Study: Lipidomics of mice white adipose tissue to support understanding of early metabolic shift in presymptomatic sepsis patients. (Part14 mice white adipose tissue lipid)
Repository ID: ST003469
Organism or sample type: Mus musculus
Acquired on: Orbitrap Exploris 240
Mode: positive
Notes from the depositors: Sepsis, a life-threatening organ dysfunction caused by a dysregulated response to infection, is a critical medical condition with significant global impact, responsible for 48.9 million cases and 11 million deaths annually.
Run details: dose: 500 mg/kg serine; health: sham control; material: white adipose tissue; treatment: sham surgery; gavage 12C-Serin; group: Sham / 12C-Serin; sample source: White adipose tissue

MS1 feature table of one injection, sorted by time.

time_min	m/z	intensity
16.71	571.461	2.1e5
16.71	670.242	2.1e5
16.71	527.435	2.0e5
16.71	740.222	2.0e5
16.71	660.489	1.8e5
16.71	521.328	1.7e5
16.71	470.369	1.6e5
16.71	394.353	1.6e5
16.71	514.395	1.6e5
16.71	453.344	1.5e5
16.71	219.203	1.5e5
16.71	701.599	1.5e5
16.71	978.761	1.5e5
16.71	956.210	1.4e5
16.71	767.565	1.4e5
16.71	224.128	1.4e5
16.72	203.086	5.7e5
16.72	943.844	4.2e5
16.72	992.746	3.6e5
16.72	891.816	3.2e5
16.72	966.733	3.2e5
16.72	614.484	3.1e5
16.72	757.692	3.1e5
16.72	940.718	2.8e5
16.72	528.411	2.6e5
16.72	848.516	2.4e5
16.72	716.437	2.4e5
16.72	602.447	2.1e5
16.72	745.546	2.1e5
16.72	840.124	2.0e5
16.72	720.873	1.8e5
16.72	658.511	1.5e5
16.73	933.789	1.5e6
16.73	970.880	1.1e6
16.73	956.863	8.9e5
16.73	680.480	5.6e5
16.73	1086.824	3.3e5
16.73	845.700	2.3e5
16.73	372.102	2.2e5
16.73	424.363	2.0e5
